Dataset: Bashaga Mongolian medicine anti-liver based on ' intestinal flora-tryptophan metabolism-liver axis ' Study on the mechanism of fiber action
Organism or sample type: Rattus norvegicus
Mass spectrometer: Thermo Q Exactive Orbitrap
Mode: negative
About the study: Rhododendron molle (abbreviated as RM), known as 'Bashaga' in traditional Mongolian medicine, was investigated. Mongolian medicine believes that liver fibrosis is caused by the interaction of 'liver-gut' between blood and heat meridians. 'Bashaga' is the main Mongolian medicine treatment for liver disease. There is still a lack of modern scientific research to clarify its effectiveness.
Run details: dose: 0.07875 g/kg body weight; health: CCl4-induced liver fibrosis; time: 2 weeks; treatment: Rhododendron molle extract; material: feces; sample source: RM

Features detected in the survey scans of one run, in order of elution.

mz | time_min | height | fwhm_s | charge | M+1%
218.9819 | 2.50 | 1.4e5 | 11 | - | -
171.9461 | 2.50 | 1.1e5 | 9 | - | -
251.0772 | 2.50 | 1.1e5 | 11 | - | -
188.9485 | 2.50 | 9.8e4 | 11 | - | -
262.1297 | 2.50 | 8.1e4 | 13 | - | -
305.0813 | 2.50 | 7.1e4 | 9 | - | -
305.1356 | 2.50 | 6.9e4 | 13 | - | -
213.8885 | 2.50 | 6.6e4 | 11 | - | -
235.9723 | 2.50 | 6.5e4 | 7 | - | -
233.9467 | 2.50 | 6.1e4 | 9 | - | -
202.9772 | 2.50 | 5.8e4 | 9 | - | -
172.0971 | 2.50 | 5.4e4 | 15 | - | -
176.9978 | 2.50 | 4.2e4 | 9 | - | -
261.1455 | 2.50 | 3.8e4 | 9 | - | -
204.9928 | 2.50 | 3.8e4 | 9 | - | -
157.0108 | 2.50 | 3.5e4 | 11 | - | -
215.8860 | 2.50 | 3.5e4 | 13 | - | -
280.1038 | 2.53 | 1.4e5 | 11 | - | -
231.9313 | 2.53 | 1.4e5 | 75 | - | -
205.0284 | 2.53 | 7.9e4 | 9 | - | -
190.0714 | 2.53 | 5.0e4 | 9 | - | -
278.0016 | 2.57 | 5.1e4 | 8 | - | -
274.1200 | 2.57 | 4.0e4 | 13 | - | -
160.8917 | 2.57 | 3.7e4 | 34 | - | -
159.8929 | 2.57 | 3.4e4 | 75 | - | -
122.0236 | 2.60 | 4.6e5 | 11 | - | -
221.9498 | 2.60 | 1.5e5 | 8 | - | -
275.1250 | 2.60 | 1.3e5 | 17 | - | -
293.9742 | 2.60 | 1.3e5 | 8 | - | -
148.0428 | 2.60 | 1.1e5 | 8 | - | -
174.0399 | 2.60 | 1.0e5 | 21 | - | -
175.0716 | 2.60 | 9.7e4 | 11 | - | -
143.0451 | 2.60 | 6.6e4 | 8 | - | -
132.0655 | 2.60 | 6.1e4 | 11 | - | -
256.0040 | 2.60 | 5.7e4 | 11 | - | -
310.9644 | 2.60 | 4.0e4 | 8 | - | -
292.9663 | 2.60 | 3.7e4 | 8 | - | -
161.9127 | 2.64 | 3.0e5 | 45 | - | -
261.8510 | 2.64 | 2.0e5 | 50 | - | -
272.0889 | 2.64 | 1.8e5 | 13 | - | -
252.9162 | 2.64 | 1.6e5 | 52 | - | -
137.0345 | 2.64 | 1.4e5 | 15 | - | -
204.9565 | 2.64 | 9.6e4 | 107 | - | -
225.8970 | 2.64 | 8.4e4 | 52 | - | -
262.8583 | 2.64 | 6.6e4 | 58 | - | -
233.9305 | 2.64 | 4.2e4 | 30 | - | -
144.9224 | 2.67 | 3.0e5 | 86 | - | -
145.9298 | 2.67 | 1.3e5 | 28 | - | -
146.9224 | 2.67 | 1.3e5 | 65 | - | -
352.8539 | 2.67 | 1.2e5 | 17 | - | -
155.8646 | 2.67 | 1.2e5 | 45 | - | -
129.9352 | 2.67 | 6.6e4 | 86 | - | -
163.9404 | 2.67 | 5.2e4 | 52 | - | -
152.8941 | 2.67 | 4.2e4 | 13 | - | -
145.9226 | 2.67 | 3.1e4 | 47 | - | -
747.2677 | 2.71 | 2.3e5 | 15 | 1 | 35
288.1203 | 2.71 | 1.5e5 | 25 | - | -
116.9198 | 2.71 | 1.4e5 | 90 | - | -
305.0182 | 2.71 | 9.3e4 | 10 | - | -
764.2578 | 2.71 | 7.4e4 | 12 | - | -
701.2611 | 2.71 | 6.6e4 | 19 | - | -
132.8991 | 2.71 | 4.3e4 | 43 | - | -
250.9514 | 2.74 | 5.6e5 | 8 | - | -
457.1202 | 2.74 | 4.0e5 | 8 | - | -
164.0569 | 2.74 | 3.6e5 | 6 | - | -
236.0232 | 2.74 | 2.7e5 | 10 | - | -
232.0823 | 2.74 | 2.6e5 | 13 | - | -
257.9711 | 2.74 | 2.6e5 | 6 | - | -
216.0985 | 2.74 | 2.5e5 | 8 | - | -
326.0915 | 2.74 | 2.3e5 | 10 | - | -
266.9464 | 2.74 | 2.2e5 | 6 | - | -
359.0655 | 2.74 | 2.1e5 | 8 | - | -
542.1845 | 2.74 | 1.9e5 | 10 | - | -
259.9867 | 2.74 | 1.9e5 | 8 | - | -
179.0011 | 2.74 | 1.7e5 | 10 | - | -
301.1042 | 2.74 | 1.7e5 | 15 | - | -
152.0223 | 2.74 | 1.7e5 | 8 | - | -
202.1191 | 2.74 | 1.3e5 | 8 | - | -
198.0878 | 2.74 | 1.3e5 | 13 | - | -
147.0289 | 2.74 | 1.3e5 | 10 | - | -
173.0923 | 2.74 | 1.2e5 | 10 | - | -
619.1724 | 2.74 | 1.2e5 | 10 | - | -
260.1140 | 2.74 | 1.2e5 | 8 | - | -
132.9224 | 2.74 | 9.4e4 | 23 | - | -
258.1096 | 2.74 | 9.1e4 | 15 | - | -
232.1187 | 2.74 | 8.9e4 | 10 | - | -
227.9601 | 2.74 | 8.5e4 | 8 | - | -
361.1257 | 2.74 | 6.8e4 | 10 | - | -
273.1459 | 2.74 | 6.0e4 | 19 | - | -
113.9250 | 2.74 | 5.9e4 | 86 | - | -
358.1621 | 2.74 | 5.6e4 | 6 | - | -
473.1513 | 2.74 | 5.4e4 | 8 | - | -
337.0709 | 2.74 | 4.6e4 | 10 | - | -
112.9980 | 2.74 | 3.8e4 | 15 | - | -
198.0402 | 2.78 | 4.7e5 | 10 | - | -
883.2959 | 2.78 | 3.3e5 | 10 | 1 | 34
307.0970 | 2.78 | 3.0e5 | 10 | - | -
291.0182 | 2.78 | 2.9e5 | 13 | - | -
495.1844 | 2.78 | 2.8e5 | 10 | - | -
320.0988 | 2.78 | 2.6e5 | 10 | - | -
320.0447 | 2.78 | 1.7e5 | 13 | - | -
303.1199 | 2.78 | 1.7e5 | 17 | - | -
154.0500 | 2.78 | 1.7e5 | 13 | - | -
313.1407 | 2.78 | 1.5e5 | 13 | - | -
253.0388 | 2.78 | 1.3e5 | 13 | - | -
277.0387 | 2.78 | 1.2e5 | 13 | - | -
417.7427 | 2.78 | 1.2e5 | 15 | - | -
152.0342 | 2.78 | 1.1e5 | 10 | - | -
347.1461 | 2.78 | 1.1e5 | 10 | - | -
195.0326 | 2.78 | 1.1e5 | 10 | - | -
284.1253 | 2.78 | 1.1e5 | 10 | - | -
270.1097 | 2.78 | 1.0e5 | 10 | - | -
237.0071 | 2.78 | 9.9e4 | 10 | - | -
356.0837 | 2.78 | 9.7e4 | 8 | - | -
167.0374 | 2.78 | 9.7e4 | 8 | - | -
207.0327 | 2.78 | 9.5e4 | 10 | - | -
225.0436 | 2.78 | 9.5e4 | 13 | - | -
191.0190 | 2.78 | 9.3e4 | 13 | - | -
216.0510 | 2.78 | 9.1e4 | 10 | - | -
300.1209 | 2.78 | 8.8e4 | 13 | - | -
302.1358 | 2.78 | 8.5e4 | 15 | - | -
242.1144 | 2.78 | 8.4e4 | 13 | - | -
305.0812 | 2.78 | 8.3e4 | 17 | - | -
333.1307 | 2.78 | 7.9e4 | 10 | - | -
227.0229 | 2.78 | 7.2e4 | 10 | - | -
240.0876 | 2.78 | 7.0e4 | 40 | - | -
333.0289 | 2.78 | 6.8e4 | 25 | - | -
116.0341 | 2.78 | 6.7e4 | 10 | - | -
129.0183 | 2.78 | 6.7e4 | 19 | - | -
280.0498 | 2.78 | 6.2e4 | 8 | - | -
271.1302 | 2.78 | 6.1e4 | 21 | - | -
226.1195 | 2.78 | 6.1e4 | 13 | - | -
309.1457 | 2.78 | 5.9e4 | 17 | - | -
350.1098 | 2.78 | 5.7e4 | 12 | - | -
328.1515 | 2.78 | 5.7e4 | 15 | - | -
259.0935 | 2.78 | 5.6e4 | 13 | - | -
269.0702 | 2.78 | 5.6e4 | 10 | - | -
166.0501 | 2.78 | 5.5e4 | 30 | - | -
365.0662 | 2.78 | 5.2e4 | 8 | - | -
272.1253 | 2.78 | 5.1e4 | 8 | - | -
177.0760 | 2.78 | 5.0e4 | 10 | - | -
391.1366 | 2.78 | 4.9e4 | 8 | - | -
248.0775 | 2.78 | 4.7e4 | 8 | - | -
297.1456 | 2.78 | 4.3e4 | 19 | - | -
185.0562 | 2.78 | 4.2e4 | 15 | - | -
342.1308 | 2.78 | 4.2e4 | 13 | - | -
355.0995 | 2.81 | 3.8e5 | 8 | - | -
266.0896 | 2.81 | 3.5e5 | 8 | - | -
349.1617 | 2.81 | 3.5e5 | 8 | - | -
273.0729 | 2.81 | 3.2e5 | 11 | - | -
287.9817 | 2.81 | 2.8e5 | 8 | - | -
238.0714 | 2.81 | 2.8e5 | 8 | - | -
307.0496 | 2.81 | 2.8e5 | 8 | - | -
180.0658 | 2.81 | 2.7e5 | 11 | - | -
321.0287 | 2.81 | 2.6e5 | 8 | - | -
245.1141 | 2.81 | 2.6e5 | 13 | - | -
248.0233 | 2.81 | 2.3e5 | 13 | - | -
194.0815 | 2.81 | 2.2e5 | 6 | - | -
340.1513 | 2.81 | 2.1e5 | 11 | - | -
204.9807 | 2.81 | 2.1e5 | 6 | - | -
224.0924 | 2.81 | 1.9e5 | 11 | - | -
234.0075 | 2.81 | 1.8e5 | 10 | - | -
279.0180 | 2.81 | 1.8e5 | 11 | - | -
272.0778 | 2.81 | 1.8e5 | 13 | - | -
204.0871 | 2.81 | 1.6e5 | 11 | - | -
170.0450 | 2.81 | 1.6e5 | 21 | - | -
281.0338 | 2.81 | 1.5e5 | 8 | - | -
144.0656 | 2.81 | 1.5e5 | 11 | - | -
363.1120 | 2.81 | 1.4e5 | 8 | - | -
289.1406 | 2.81 | 1.4e5 | 13 | - | -
276.0547 | 2.81 | 1.2e5 | 11 | - | -
223.0278 | 2.81 | 1.2e5 | 13 | - | -
234.0981 | 2.81 | 1.1e5 | 13 | - | -
283.1299 | 2.81 | 1.1e5 | 11 | - | -
335.0919 | 2.81 | 1.0e5 | 13 | - | -
228.0987 | 2.81 | 1.0e5 | 10 | - | -
360.0915 | 2.81 | 1.0e5 | 13 | - | -
218.0665 | 2.81 | 9.5e4 | 10 | - | -
260.0777 | 2.81 | 9.2e4 | 15 | - | -
319.0971 | 2.81 | 9.2e4 | 11 | - | -
209.0120 | 2.81 | 9.0e4 | 15 | - | -
217.0172 | 2.81 | 8.8e4 | 15 | - | -
316.1512 | 2.81 | 8.3e4 | 15 | - | -
243.0985 | 2.81 | 8.1e4 | 15 | - | -
321.0758 | 2.81 | 7.7e4 | 10 | - | -
240.0987 | 2.81 | 7.7e4 | 19 | - | -
290.0342 | 2.81 | 7.7e4 | 11 | - | -
217.1189 | 2.81 | 7.3e4 | 19 | - | -
294.0655 | 2.81 | 6.9e4 | 8 | - | -
140.0342 | 2.81 | 6.7e4 | 15 | - | -
235.0821 | 2.81 | 6.7e4 | 13 | - | -
294.0294 | 2.81 | 6.4e4 | 19 | - | -
256.0828 | 2.81 | 6.3e4 | 30 | - | -
298.1772 | 2.81 | 6.3e4 | 8 | - | -
314.1358 | 2.81 | 6.3e4 | 13 | - | -
247.0394 | 2.81 | 5.9e4 | 8 | - | -
150.0551 | 2.81 | 5.8e4 | 30 | - | -
308.0448 | 2.81 | 5.8e4 | 21 | - | -
246.0621 | 2.81 | 5.6e4 | 17 | - | -
210.0767 | 2.81 | 5.6e4 | 21 | - | -
333.0762 | 2.81 | 5.5e4 | 21 | - | -
336.0760 | 2.81 | 5.3e4 | 19 | - | -
411.0032 | 2.81 | 5.3e4 | 10 | - | -
189.0398 | 2.81 | 5.1e4 | 15 | - | -
298.1409 | 2.81 | 4.9e4 | 19 | - | -
208.0610 | 2.81 | 4.9e4 | 23 | - | -
259.0393 | 2.81 | 4.5e4 | 19 | - | -
254.1034 | 2.81 | 3.9e4 | 17 | - | -
201.0400 | 2.81 | 3.9e4 | 17 | - | -
291.1092 | 2.81 | 3.8e4 | 13 | - | -
379.1069 | 2.85 | 5.3e5 | 8 | - | -
291.0546 | 2.85 | 5.2e5 | 13 | - | -
117.0181 | 2.85 | 4.6e5 | 8 | - | -
264.9685 | 2.85 | 4.3e5 | 8 | - | -
226.0354 | 2.85 | 4.2e5 | 15 | - | -
180.0519 | 2.85 | 3.9e5 | 8 | - | -
108.0442 | 2.85 | 3.3e5 | 8 | - | -
686.3240 | 2.85 | 3.0e5 | 8 | - | -
276.0178 | 2.85 | 3.0e5 | 11 | - | -
207.0868 | 2.85 | 2.9e5 | 8 | - | -
230.0667 | 2.85 | 2.9e5 | 11 | - | -
259.1299 | 2.85 | 2.8e5 | 11 | - | -
200.0558 | 2.85 | 2.0e5 | 17 | - | -
281.9712 | 2.85 | 2.0e5 | 6 | - | -
239.0593 | 2.85 | 1.9e5 | 8 | - | -
280.9621 | 2.85 | 1.9e5 | 13 | - | -
291.9956 | 2.85 | 1.8e5 | 17 | - | -
250.0391 | 2.85 | 1.8e5 | 11 | - | -
278.0341 | 2.85 | 1.7e5 | 15 | - | -
120.0443 | 2.85 | 1.6e5 | 11 | - | -
495.1677 | 2.85 | 1.5e5 | 8 | - | -
171.9097 | 2.85 | 1.5e5 | 42 | - | -
285.1094 | 2.85 | 1.3e5 | 11 | - | -
265.0388 | 2.85 | 1.2e5 | 13 | - | -
275.0784 | 2.85 | 1.2e5 | 8 | - | -
415.1722 | 2.85 | 1.2e5 | 15 | - | -
234.0439 | 2.85 | 1.2e5 | 15 | - | -
162.0188 | 2.85 | 1.1e5 | 83 | - | -
203.0556 | 2.85 | 1.1e5 | 13 | - | -
257.1143 | 2.85 | 1.1e5 | 19 | - | -
749.3196 | 2.85 | 1.1e5 | 8 | - | -
273.1094 | 2.85 | 1.1e5 | 17 | - | -
244.0826 | 2.85 | 1.1e5 | 17 | - | -
237.0437 | 2.85 | 1.1e5 | 19 | - | -
209.0486 | 2.85 | 1.0e5 | 11 | - | -
175.0063 | 2.85 | 1.0e5 | 8 | - | -
130.0499 | 2.85 | 1.0e5 | 11 | - | -
353.1720 | 2.85 | 1.0e5 | 10 | - | -
283.0495 | 2.85 | 9.9e4 | 13 | - | -
207.0770 | 2.85 | 9.5e4 | 6 | - | -
215.1033 | 2.85 | 9.5e4 | 15 | - | -
255.0986 | 2.85 | 9.4e4 | 19 | - | -
257.0779 | 2.85 | 9.3e4 | 17 | - | -
235.0280 | 2.85 | 9.3e4 | 19 | - | -
221.0121 | 2.85 | 9.3e4 | 11 | - | -
136.0393 | 2.85 | 9.0e4 | 15 | - | -
287.1251 | 2.85 | 8.9e4 | 21 | - | -
364.1258 | 2.85 | 8.6e4 | 11 | - | -
205.0172 | 2.85 | 8.2e4 | 11 | - | -
262.0933 | 2.85 | 8.2e4 | 17 | - | -
215.0557 | 2.85 | 8.0e4 | 25 | - | -
196.0610 | 2.85 | 7.8e4 | 13 | - | -
205.0713 | 2.85 | 7.6e4 | 15 | - | -
210.0878 | 2.85 | 7.6e4 | 11 | - | -
306.0654 | 2.85 | 7.5e4 | 15 | - | -
255.1351 | 2.85 | 7.5e4 | 8 | - | -
269.0780 | 2.85 | 7.4e4 | 21 | - | -
186.0400 | 2.85 | 7.3e4 | 13 | - | -
243.1347 | 2.85 | 7.2e4 | 25 | - | -
224.0561 | 2.85 | 7.1e4 | 38 | - | -
295.0495 | 2.85 | 7.0e4 | 15 | - | -
276.1092 | 2.85 | 6.8e4 | 17 | - | -
204.0333 | 2.85 | 6.5e4 | 13 | - | -
179.0377 | 2.85 | 6.5e4 | 10 | - | -
335.0446 | 2.85 | 6.1e4 | 8 | - | -
315.1200 | 2.85 | 6.0e4 | 15 | - | -
263.0233 | 2.85 | 6.0e4 | 19 | - | -
228.0510 | 2.85 | 5.9e4 | 15 | - | -
197.0561 | 2.85 | 5.4e4 | 13 | - | -
327.1564 | 2.85 | 5.3e4 | 15 | - | -
268.1304 | 2.85 | 5.2e4 | 11 | - | -
275.0707 | 2.85 | 5.1e4 | 13 | - | -
289.1045 | 2.85 | 5.0e4 | 10 | - | -
302.0885 | 2.85 | 5.0e4 | 10 | - | -
326.1358 | 2.85 | 4.8e4 | 15 | - | -
304.1040 | 2.85 | 4.6e4 | 15 | - | -
163.0603 | 2.85 | 4.3e4 | 13 | - | -
355.1513 | 2.85 | 4.2e4 | 15 | - | -
342.1670 | 2.85 | 4.2e4 | 30 | - | -
221.0664 | 2.85 | 4.1e4 | 10 | - | -
281.1143 | 2.85 | 4.1e4 | 38 | - | -
309.0650 | 2.85 | 4.1e4 | 19 | - | -
356.1463 | 2.85 | 3.8e4 | 15 | - | -
186.0765 | 2.88 | 4.6e5 | 10 | - | -
262.0392 | 2.88 | 3.1e5 | 10 | 1 | 22
220.0281 | 2.88 | 2.6e5 | 13 | - | -
214.0175 | 2.88 | 2.4e5 | 6 | - | -
264.0550 | 2.88 | 1.7e5 | 11 | - | -
417.0974 | 2.88 | 1.7e5 | 10 | - | -
214.0717 | 2.88 | 1.6e5 | 15 | - | -
174.0763 | 2.88 | 1.4e5 | 11 | - | -
235.1185 | 2.88 | 1.3e5 | 10 | - | -
289.0863 | 2.88 | 9.6e4 | 10 | - | -
215.1397 | 2.88 | 9.1e4 | 10 | - | -
191.0918 | 2.88 | 8.4e4 | 10 | - | -
221.0486 | 2.88 | 7.4e4 | 23 | - | -
369.1311 | 2.88 | 6.5e4 | 15 | - | -
247.0822 | 2.88 | 6.1e4 | 10 | - | -
293.0339 | 2.88 | 6.1e4 | 13 | - | -
217.0714 | 2.88 | 6.0e4 | 19 | - | -
274.0395 | 2.88 | 5.5e4 | 27 | - | -
245.0666 | 2.88 | 5.3e4 | 15 | - | -
185.0449 | 2.88 | 5.2e4 | 23 | - | -
154.0612 | 2.88 | 5.1e4 | 34 | - | -
317.1355 | 2.88 | 4.8e4 | 8 | - | -
312.0553 | 2.88 | 4.7e4 | 13 | - | -
219.0870 | 2.88 | 4.7e4 | 17 | - | -
322.0601 | 2.88 | 4.7e4 | 11 | - | -
307.0131 | 2.88 | 3.2e4 | 17 | - | -
287.0887 | 2.92 | 3.4e5 | 13 | - | -
233.0123 | 2.92 | 3.1e5 | 8 | - | -
138.0186 | 2.92 | 1.8e5 | 8 | - | -
173.0447 | 2.92 | 1.3e5 | 19 | - | -
211.0720 | 2.92 | 1.2e5 | 15 | - | -
298.0603 | 2.92 | 1.0e5 | 8 | - | -
125.0346 | 2.92 | 9.6e4 | 10 | - | -
281.0702 | 2.92 | 8.4e4 | 23 | - | -
315.1453 | 2.92 | 7.3e4 | 10 | - | -
140.0706 | 2.92 | 6.4e4 | 11 | - | -
239.0669 | 2.92 | 5.8e4 | 17 | - | -
330.1671 | 2.92 | 5.5e4 | 15 | - | -
344.1827 | 2.92 | 4.3e4 | 15 | - | -
304.0498 | 2.92 | 4.3e4 | 17 | - | -
267.1351 | 2.92 | 4.1e4 | 30 | - | -
421.0815 | 2.92 | 3.4e4 | 8 | - | -
116.9230 | 2.92 | 3.0e4 | 23 | - | -
173.0812 | 2.95 | 4.7e5 | 19 | - | -
275.0234 | 2.95 | 4.6e5 | 11 | - | -
295.0858 | 2.95 | 2.4e5 | 11 | - | -
246.0985 | 2.95 | 1.6e5 | 17 | - | -
251.0598 | 2.95 | 1.5e5 | 17 | - | -
231.0330 | 2.95 | 1.3e5 | 15 | - | -
279.0545 | 2.95 | 1.2e5 | 21 | - | -
242.0669 | 2.95 | 9.6e4 | 19 | - | -
244.1191 | 2.95 | 9.5e4 | 13 | - | -
401.1022 | 2.95 | 8.6e4 | 8 | - | -
171.0654 | 2.95 | 8.5e4 | 13 | - | -
225.0878 | 2.95 | 8.0e4 | 34 | - | -
329.1358 | 2.95 | 7.4e4 | 8 | - | -
247.0282 | 2.95 | 7.2e4 | 23 | - | -
243.0509 | 2.95 | 7.1e4 | 13 | - | -
223.0644 | 2.95 | 6.6e4 | 13 | - | -
305.0342 | 2.95 | 6.5e4 | 13 | - | -
301.9972 | 2.95 | 6.2e4 | 11 | - | -
212.0560 | 2.95 | 6.1e4 | 23 | - | -
429.0967 | 2.95 | 5.2e4 | 11 | - | -
175.0604 | 2.95 | 4.4e4 | 21 | - | -
274.0935 | 2.99 | 5.5e5 | 8 | 1 | 10
319.0858 | 2.99 | 3.9e5 | 11 | 1 | 16
232.0283 | 2.99 | 3.2e5 | 11 | - | -
215.0016 | 2.99 | 2.2e5 | 8 | - | -
334.1412 | 2.99 | 1.7e5 | 8 | - | -
230.9599 | 2.99 | 1.7e5 | 8 | - | -
230.1032 | 2.99 | 1.7e5 | 13 | - | -
164.0709 | 2.99 | 1.7e5 | 8 | - | -
258.0983 | 2.99 | 1.6e5 | 17 | - | -
271.0938 | 2.99 | 1.2e5 | 13 | - | -
147.0653 | 2.99 | 1.2e5 | 17 | - | -
188.0921 | 2.99 | 1.1e5 | 23 | - | -
321.1556 | 2.99 | 1.0e5 | 17 | - | -
193.0169 | 2.99 | 1.0e5 | 21 | - | -
375.1412 | 2.99 | 9.6e4 | 11 | - | -
218.0124 | 2.99 | 7.9e4 | 17 | - | -
299.1250 | 2.99 | 7.6e4 | 19 | - | -
353.1363 | 2.99 | 7.2e4 | 8 | - | -
213.9571 | 2.99 | 7.2e4 | 8 | - | -
293.1146 | 2.99 | 7.1e4 | 13 | - | -
289.0500 | 2.99 | 5.9e4 | 13 | - | -
270.0985 | 2.99 | 5.6e4 | 17 | - | -
297.1092 | 2.99 | 5.5e4 | 17 | - | -
229.0715 | 2.99 | 5.3e4 | 28 | - | -
113.0232 | 2.99 | 5.1e4 | 42 | - | -
279.1352 | 2.99 | 4.9e4 | 13 | - | -
242.1033 | 2.99 | 4.6e4 | 25 | - | -
303.0568 | 2.99 | 4.4e4 | 13 | - | -
178.0503 | 2.99 | 4.3e4 | 23 | - | -
143.0339 | 2.99 | 4.1e4 | 11 | - | -
227.1034 | 2.99 | 4.0e4 | 38 | - | -
255.0543 | 2.99 | 3.8e4 | 17 | - | -
362.8755 | 2.99 | 3.4e4 | 25 | - | -
167.0341 | 2.99 | 3.0e4 | 13 | - | -
153.0296 | 2.99 | 2.9e4 | 13 | - | -
318.0288 | 3.02 | 5.3e5 | 8 | - | -
305.1608 | 3.02 | 4.6e5 | 15 | 1 | 16
275.1139 | 3.02 | 2.6e5 | 15 | - | -
281.0991 | 3.02 | 2.4e5 | 6 | - | -
281.0893 | 3.02 | 2.0e5 | 8 | - | -
222.0403 | 3.02 | 1.8e5 | 11 | - | -
187.1082 | 3.02 | 1.7e5 | 11 | - | -
269.1144 | 3.02 | 1.6e5 | 15 | - | -
